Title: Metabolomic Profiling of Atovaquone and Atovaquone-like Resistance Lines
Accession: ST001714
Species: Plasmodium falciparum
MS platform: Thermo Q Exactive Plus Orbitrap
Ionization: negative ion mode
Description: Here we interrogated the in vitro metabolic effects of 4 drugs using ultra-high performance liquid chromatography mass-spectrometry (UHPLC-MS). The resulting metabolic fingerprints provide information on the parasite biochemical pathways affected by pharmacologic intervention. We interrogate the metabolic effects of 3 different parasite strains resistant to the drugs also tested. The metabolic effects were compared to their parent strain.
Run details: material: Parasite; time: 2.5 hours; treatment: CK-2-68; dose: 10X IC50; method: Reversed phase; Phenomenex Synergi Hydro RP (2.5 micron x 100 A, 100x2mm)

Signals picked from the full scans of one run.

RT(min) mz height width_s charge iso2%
7.53 316.981 1.5e5 8 - -
7.53 177.860 1.0e5 8 - -
7.53 174.861 9.1e4 8 - -
7.56 173.020 1.2e5 5 - -
7.56 521.007 9.6e4 7 - -
7.58 146.032 3.2e5 5 - -
7.58 127.017 1.4e5 8 - -
7.58 148.864 1.1e5 5 - -
7.59 459.007 3.0e5 7 1 34
7.62 116.035 3.4e5 5 - -
7.63 182.023 1.7e5 5 - -
7.63 124.991 1.7e5 5 - -
7.63 366.161 1.1e5 17 - -
7.64 96.922 9.1e4 26 - -
7.65 253.101 2.8e5 17 - -
7.66 127.017 1.6e5 8 - -
7.67 148.864 1.6e5 5 - -
7.68 260.088 4.1e5 5 1 -
7.68 290.088 1.7e5 6 1 -
7.70 144.870 6.3e5 14 - -
7.70 229.083 3.2e5 17 - -
7.71 146.867 6.2e5 13 - -
7.71 94.925 6.1e5 26 - -
7.71 255.098 2.7e5 17 - -
7.71 148.864 2.0e5 5 - -
7.71 87.009 1.5e5 2 - -
7.72 144.035 5.2e5 13 - -
7.72 89.039 1.2e5 3 - -
7.73 364.164 2.1e5 17 1 -
7.73 362.167 1.5e5 17 1 -
7.73 206.983 6.5e5 9 1 39
7.73 173.010 2.9e5 8 - -
7.73 290.965 2.5e5 9 - -
7.73 87.009 2.5e5 6 - -
7.73 366.960 1.2e5 8 - -
7.73 114.033 1.1e5 5 - -
7.73 365.002 1.0e5 5 - -
7.74 228.965 6.2e5 8 - -
7.74 158.022 6.1e5 6 1 8
7.74 119.035 5.5e5 7 - -
7.74 269.054 3.4e5 6 1 39
7.74 418.230 1.9e5 19 1 -
7.74 136.026 1.6e5 2 - -
7.74 422.224 1.4e5 19 1 27
7.74 257.095 1.1e5 16 - -
7.74 250.880 9.6e4 4 - -
7.74 388.942 9.3e4 10 - -
7.75 171.028 4.4e5 2 - -
7.75 439.096 2.8e5 5 1 -
7.75 420.227 2.6e5 18 - -
7.76 214.984 5.9e5 5 1 29
7.76 230.962 2.9e5 8 - -
7.76 186.045 2.2e5 9 - -
7.76 241.041 1.4e5 6 - -
7.76 351.021 1.1e5 3 - -
7.77 239.044 4.8e5 6 - -
7.78 179.056 5.5e5 8 - -
7.78 276.984 1.6e5 6 - -
7.78 190.905 1.1e5 9 - -
7.79 173.057 2.4e5 6 - -
7.79 246.882 2.3e5 6 - -
7.79 290.099 1.2e5 8 - -
7.79 256.951 1.1e5 8 - -
7.80 252.881 4.1e5 6 - -
7.80 135.895 3.9e5 13 - -
7.80 371.051 3.0e5 4 1 -
7.80 249.881 2.6e5 6 - -
7.80 250.880 2.4e5 6 - -
7.80 254.883 1.6e5 6 - -
7.80 132.900 1.5e5 9 - -
7.80 251.881 1.3e5 7 - -
7.80 254.878 1.2e5 6 - -
7.80 204.070 1.1e5 6 - -
7.81 201.038 6.9e5 12 1 -
7.81 136.026 5.2e5 7 - -
7.81 89.016 2.5e5 9 - -
7.81 116.035 1.7e5 6 - -
7.81 248.880 1.5e5 6 - -
7.82 399.083 4.5e5 4 1 -
7.82 256.996 3.4e5 6 - -
7.82 274.104 1.6e5 6 - -
7.82 94.981 1.3e5 31 - -
7.82 326.076 9.8e4 6 - -
7.82 258.993 9.7e4 5 - -
7.83 318.996 1.5e5 5 - -
7.83 298.963 1.3e5 6 - -
7.84 325.115 3.7e5 7 1 -
7.84 179.034 2.3e5 6 - -
7.84 227.030 1.9e5 5 - -
7.84 89.019 1.7e5 4 - -
7.84 183.025 1.4e5 7 - -
7.84 178.038 1.1e5 5 - -
7.85 187.001 5.2e5 16 - -
7.85 189.058 4.4e5 5 1 -
7.85 114.024 3.3e5 9 - -
7.85 247.013 2.8e5 14 1 -
7.85 134.031 2.8e5 8 - -
7.85 133.031 2.4e5 11 - -
7.85 153.869 1.2e5 15 - -
7.85 188.061 1.2e5 5 - -
